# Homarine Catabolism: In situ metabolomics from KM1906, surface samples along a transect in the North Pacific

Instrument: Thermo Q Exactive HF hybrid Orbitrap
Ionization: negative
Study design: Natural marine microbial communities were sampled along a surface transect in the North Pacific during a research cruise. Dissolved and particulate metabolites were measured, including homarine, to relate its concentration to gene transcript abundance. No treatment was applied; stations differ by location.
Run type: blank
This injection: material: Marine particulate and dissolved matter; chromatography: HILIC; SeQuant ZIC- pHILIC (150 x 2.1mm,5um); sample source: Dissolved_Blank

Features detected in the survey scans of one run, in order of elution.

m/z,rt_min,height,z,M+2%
174.067,18.58,1.1e5,-,-
216.089,18.58,1.0e5,-,-
200.094,18.58,9.8e4,-,-
72.008,18.58,8.1e4,-,-
135.055,18.58,7.7e4,-,-
193.073,18.58,7.6e4,-,-
74.992,18.58,7.5e4,-,-
129.030,18.58,6.4e4,-,-
436.857,18.58,6.0e4,-,-
151.062,18.58,5.3e4,-,-
117.045,18.58,5.0e4,-,-
177.078,18.60,1.5e5,-,-
172.062,18.60,1.5e5,-,-
133.040,18.60,1.4e5,-,-
164.046,18.60,1.3e5,-,-
173.083,18.60,1.3e5,-,-
119.060,18.60,8.6e4,-,-
161.082,18.60,6.9e4,-,-
205.073,18.60,6.8e4,-,-
256.915,18.60,6.2e4,-,-
111.055,18.62,2.7e5,-,-
61.998,18.62,2.4e5,-,-
120.019,18.62,8.1e4,-,-
112.039,18.62,6.2e4,-,-
151.050,18.62,5.8e4,-,-
66.009,18.63,3.2e5,-,-
95.024,18.63,3.1e5,-,-
108.056,18.63,9.3e4,-,-
97.040,18.65,2.5e5,-,-
139.050,18.65,1.1e5,-,-
63.961,18.65,6.2e4,-,-
237.124,18.66,1.1e5,-,-
179.057,18.68,8.8e4,-,-
123.960,18.68,5.8e4,-,-
100.039,18.69,9.4e4,-,-
234.921,18.69,7.6e4,-,-
109.941,18.71,5.4e4,-,-
398.873,18.72,1.1e5,-,-
94.029,18.72,1.0e5,-,-
174.961,18.72,7.8e4,-,-
